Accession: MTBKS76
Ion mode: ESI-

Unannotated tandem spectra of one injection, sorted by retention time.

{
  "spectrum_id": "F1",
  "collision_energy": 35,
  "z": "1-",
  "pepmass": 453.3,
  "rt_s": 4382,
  "moz": [407.2,408.2,434.9],
  "y": [100,15,7]
}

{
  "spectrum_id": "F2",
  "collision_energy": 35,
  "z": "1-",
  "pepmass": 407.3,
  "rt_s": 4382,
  "moz": [389.2,390.2],
  "y": [100,42]
}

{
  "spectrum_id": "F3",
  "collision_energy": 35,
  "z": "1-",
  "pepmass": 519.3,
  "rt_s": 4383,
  "moz": [501.3,503.3,502.3,475.2,504.3,265.0,476.2,519.4,477.3,505.3,517.4,473.3,474.2],
  "y": [100,57,43,36,16,16,15,12,8,7,6,5,5]
}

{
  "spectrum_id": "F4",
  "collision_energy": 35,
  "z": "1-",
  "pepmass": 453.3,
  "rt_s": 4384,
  "moz": [407.3,408.2,434.9],
  "y": [100,13,7]
}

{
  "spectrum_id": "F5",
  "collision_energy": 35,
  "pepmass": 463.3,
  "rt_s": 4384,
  "moz": [447.2,445.2,448.2,446.2,404.8,449.3,208.9],
  "y": [100,45,34,19,12,10,10]
}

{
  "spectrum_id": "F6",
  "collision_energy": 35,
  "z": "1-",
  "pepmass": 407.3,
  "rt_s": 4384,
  "moz": [389.3,390.2],
  "y": [100,41]
}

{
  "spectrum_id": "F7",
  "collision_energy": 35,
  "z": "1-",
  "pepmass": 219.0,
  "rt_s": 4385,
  "moz": [160.9,162.0],
  "y": [100,8]
}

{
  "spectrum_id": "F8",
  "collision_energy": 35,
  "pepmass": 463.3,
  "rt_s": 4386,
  "moz": [447.2,445.2,448.2,446.2,404.8,209.0,449.3,461.2,463.4],
  "y": [100,55,40,18,13,11,7,4,4]
}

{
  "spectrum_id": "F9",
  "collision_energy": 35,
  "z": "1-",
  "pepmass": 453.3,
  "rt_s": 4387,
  "moz": [407.2,408.2,434.9],
  "y": [100,15,7]
}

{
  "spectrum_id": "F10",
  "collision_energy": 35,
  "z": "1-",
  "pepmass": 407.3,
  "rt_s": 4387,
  "moz": [389.2,390.2],
  "y": [100,40]
}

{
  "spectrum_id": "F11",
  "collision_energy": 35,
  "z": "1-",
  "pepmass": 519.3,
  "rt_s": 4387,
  "moz": [501.3,503.3,502.3,475.3,504.3,265.1,476.3,519.3,505.2,477.3,474.1,517.3,473.1,266.1],
  "y": [100,57,40,38,20,17,16,11,8,8,8,6,5,4]
}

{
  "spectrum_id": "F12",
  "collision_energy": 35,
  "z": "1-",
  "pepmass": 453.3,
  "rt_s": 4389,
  "moz": [407.2,408.2,434.9],
  "y": [100,14,6]
}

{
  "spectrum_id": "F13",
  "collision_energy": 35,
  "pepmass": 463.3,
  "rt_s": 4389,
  "moz": [447.2,445.2,448.2,446.2,209.0,404.8,449.2,463.3],
  "y": [100,48,38,21,13,13,12,4]
}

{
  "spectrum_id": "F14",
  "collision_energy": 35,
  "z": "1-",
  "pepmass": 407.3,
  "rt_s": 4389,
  "moz": [389.2,390.2],
  "y": [100,35]
}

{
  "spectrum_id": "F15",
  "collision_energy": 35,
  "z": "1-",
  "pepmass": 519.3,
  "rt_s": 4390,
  "moz": [501.3,503.3,475.2,502.3,504.3,265.0,476.3,519.4,517.3,505.3,477.2,474.3],
  "y": [100,58,40,40,19,17,16,12,8,8,7,6]
}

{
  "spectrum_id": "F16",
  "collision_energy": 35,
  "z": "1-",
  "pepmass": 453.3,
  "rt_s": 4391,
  "moz": [407.2,408.2,434.8],
  "y": [100,15,6]
}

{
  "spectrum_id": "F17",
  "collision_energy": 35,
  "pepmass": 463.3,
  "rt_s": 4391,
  "moz": [447.3,445.2,448.3,446.4,208.9,404.9,449.2,463.3],
  "y": [100,55,36,29,12,12,10,5]
}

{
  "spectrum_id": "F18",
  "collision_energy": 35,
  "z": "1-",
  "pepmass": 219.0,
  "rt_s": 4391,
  "moz": [160.9,161.9],
  "y": [100,5]
}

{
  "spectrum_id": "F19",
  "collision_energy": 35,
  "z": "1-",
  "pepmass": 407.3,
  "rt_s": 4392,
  "moz": [389.2,390.3],
  "y": [100,39]
}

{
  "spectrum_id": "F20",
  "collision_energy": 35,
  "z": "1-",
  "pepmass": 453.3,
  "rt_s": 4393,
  "moz": [407.2,408.2,434.9],
  "y": [100,17,8]
}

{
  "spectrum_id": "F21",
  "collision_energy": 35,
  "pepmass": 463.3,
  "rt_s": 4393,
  "moz": [447.2,445.3,448.2,446.2,209.0,404.8,449.2],
  "y": [100,51,34,20,12,12,8]
}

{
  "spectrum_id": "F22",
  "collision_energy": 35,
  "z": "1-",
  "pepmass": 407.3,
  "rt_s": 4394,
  "moz": [389.3,390.2],
  "y": [100,38]
}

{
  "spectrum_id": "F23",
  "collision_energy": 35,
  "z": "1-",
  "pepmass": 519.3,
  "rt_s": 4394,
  "moz": [501.3,503.3,502.3,475.2,265.0,476.2,504.3,519.3,477.3,505.3,517.2,474.3],
  "y": [100,58,43,35,19,17,15,10,8,7,6,5]
}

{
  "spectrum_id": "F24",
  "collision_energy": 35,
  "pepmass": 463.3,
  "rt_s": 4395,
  "moz": [447.3,445.2,448.2,446.5,208.9,404.8,449.3,463.4,461.3],
  "y": [100,49,37,31,12,12,9,4,4]
}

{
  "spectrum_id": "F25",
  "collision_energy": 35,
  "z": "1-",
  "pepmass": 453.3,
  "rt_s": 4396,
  "moz": [407.2,408.2,435.0],
  "y": [100,17,6]
}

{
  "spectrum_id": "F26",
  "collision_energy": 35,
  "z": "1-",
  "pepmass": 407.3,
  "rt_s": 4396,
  "moz": [389.3,390.3],
  "y": [100,35]
}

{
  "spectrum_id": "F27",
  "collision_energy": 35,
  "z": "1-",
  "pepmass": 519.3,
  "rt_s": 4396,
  "moz": [501.3,503.3,502.3,475.2,265.0,476.2,504.3,519.3,505.3,477.4,266.0,517.4],
  "y": [100,51,45,39,18,16,15,14,8,7,6,4]
}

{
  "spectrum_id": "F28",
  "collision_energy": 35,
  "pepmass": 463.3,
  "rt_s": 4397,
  "moz": [447.2,445.2,448.2,446.4,208.9,404.9,449.2,463.3],
  "y": [100,56,41,27,12,12,10,5]
}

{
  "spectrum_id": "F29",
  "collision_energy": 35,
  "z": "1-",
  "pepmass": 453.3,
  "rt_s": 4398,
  "moz": [407.2,408.2,434.9],
  "y": [100,15,7]
}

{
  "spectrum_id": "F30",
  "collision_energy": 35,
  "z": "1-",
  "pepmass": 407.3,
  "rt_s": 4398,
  "moz": [389.2,390.2],
  "y": [100,41]
}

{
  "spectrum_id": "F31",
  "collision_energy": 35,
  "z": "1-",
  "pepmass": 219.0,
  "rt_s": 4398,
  "moz": [160.8,161.8],
  "y": [100,6]
}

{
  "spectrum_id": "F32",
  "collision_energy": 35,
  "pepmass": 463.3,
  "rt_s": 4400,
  "moz": [447.3,445.3,448.2,446.4,404.8,449.3,209.0,463.4],
  "y": [100,56,38,30,15,12,12,4]
}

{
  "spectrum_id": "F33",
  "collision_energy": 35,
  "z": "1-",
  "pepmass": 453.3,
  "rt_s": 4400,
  "moz": [407.2,408.2,434.9],
  "y": [100,14,7]
}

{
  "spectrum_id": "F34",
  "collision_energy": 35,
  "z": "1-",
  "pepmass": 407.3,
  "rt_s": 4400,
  "moz": [389.3,390.2],
  "y": [100,43]
}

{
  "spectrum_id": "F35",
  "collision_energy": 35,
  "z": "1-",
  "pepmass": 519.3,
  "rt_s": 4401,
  "moz": [501.3,503.2,502.3,475.2,504.3,476.2,265.0,519.5,505.3,477.2,517.3,474.1,463.2,473.2],
  "y": [100,57,46,34,19,16,15,12,8,8,7,5,4,4]
}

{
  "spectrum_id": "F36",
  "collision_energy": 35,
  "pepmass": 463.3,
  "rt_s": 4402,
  "moz": [447.2,445.2,448.2,446.3,404.9,449.2,209.0,463.3],
  "y": [100,50,35,21,12,12,10,6]
}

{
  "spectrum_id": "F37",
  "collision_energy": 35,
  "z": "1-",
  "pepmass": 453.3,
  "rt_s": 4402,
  "moz": [407.2,408.3,435.0],
  "y": [100,17,7]
}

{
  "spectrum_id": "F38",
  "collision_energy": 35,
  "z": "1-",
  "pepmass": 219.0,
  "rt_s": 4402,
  "moz": [160.9,161.9],
  "y": [100,5]
}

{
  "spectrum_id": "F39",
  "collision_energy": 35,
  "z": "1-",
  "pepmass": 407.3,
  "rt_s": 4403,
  "moz": [389.2,390.2],
  "y": [100,40]
}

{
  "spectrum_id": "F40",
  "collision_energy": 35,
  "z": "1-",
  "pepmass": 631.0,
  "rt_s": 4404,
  "moz": [220.9,280.9,330.9,381.0,630.8,218.9,430.9,299.2,584.8,582.8,319.0,613.2,492.7,368.8,489.0,585.9,366.0,560.7,584.2,587.4,221.9,223.0,480.9,268.9,614.3,393.0,300.3,564.1],
  "y": [100,62,54,52,47,27,25,19,19,16,16,15,15,14,12,12,11,10,9,8,8,7,7,7,6,6,6,5]
}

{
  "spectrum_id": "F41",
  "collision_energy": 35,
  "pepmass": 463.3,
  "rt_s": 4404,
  "moz": [447.3,445.2,448.3,446.2,208.9,404.9,449.2,463.3],
  "y": [100,48,33,21,12,11,7,4]
}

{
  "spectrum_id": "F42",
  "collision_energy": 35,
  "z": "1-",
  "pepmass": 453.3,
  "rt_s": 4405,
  "moz": [407.2,408.2,434.9],
  "y": [100,15,7]
}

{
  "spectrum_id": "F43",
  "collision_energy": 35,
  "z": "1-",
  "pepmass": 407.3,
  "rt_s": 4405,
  "moz": [389.2,390.2],
  "y": [100,37]
}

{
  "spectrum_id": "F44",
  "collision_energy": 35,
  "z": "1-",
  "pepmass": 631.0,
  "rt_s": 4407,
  "moz": [220.9,330.9,381.1,281.1,630.9,218.9,584.9,430.8,368.6,299.1,319.0,481.0,584.1,492.5,585.9,562.5,613.2,583.1,610.7,222.1,488.8,223.0,366.1,269.0,282.0,587.9,490.9,493.3],
  "y": [100,60,49,48,40,39,29,27,20,19,18,17,17,17,15,13,13,13,12,11,11,9,9,9,8,8,8,7]
}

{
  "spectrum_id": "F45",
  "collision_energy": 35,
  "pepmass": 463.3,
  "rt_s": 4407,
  "moz": [447.2,445.2,448.2,446.2,404.8,208.9,449.3,463.2],
  "y": [100,50,42,21,18,14,14,5]
}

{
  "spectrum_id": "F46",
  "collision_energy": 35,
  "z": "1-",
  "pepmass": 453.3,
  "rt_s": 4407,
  "moz": [407.2,408.2,434.9],
  "y": [100,16,8]
}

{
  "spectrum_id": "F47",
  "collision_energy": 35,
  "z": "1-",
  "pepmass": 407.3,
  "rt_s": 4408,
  "moz": [389.3,390.3],
  "y": [100,43]
}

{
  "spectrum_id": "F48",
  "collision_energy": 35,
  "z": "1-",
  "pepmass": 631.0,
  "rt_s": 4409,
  "moz": [220.9,331.0,281.0,630.7,430.9,218.9,381.0,585.2,586.0,319.0,489.0,480.8,269.0,613.3,587.1,222.9,562.8,582.8,542.9,584.6,368.9,299.1,584.0,614.0,282.0,492.6,609.0,588.0],
  "y": [100,78,78,64,44,40,38,30,28,19,18,15,15,14,13,13,11,11,11,10,10,9,8,8,7,7,7,6]
}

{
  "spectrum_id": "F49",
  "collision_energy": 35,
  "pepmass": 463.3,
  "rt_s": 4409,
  "moz": [447.3,445.2,448.2,446.4,208.9,449.2,404.8,463.3],
  "y": [100,56,37,28,14,13,12,4]
}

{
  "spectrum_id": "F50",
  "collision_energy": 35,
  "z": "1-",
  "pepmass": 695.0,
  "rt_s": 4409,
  "moz": [630.9,631.9],
  "y": [100,8]
}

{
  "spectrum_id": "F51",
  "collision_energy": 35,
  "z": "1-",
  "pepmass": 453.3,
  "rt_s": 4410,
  "moz": [407.2,408.2,434.9],
  "y": [100,16,7]
}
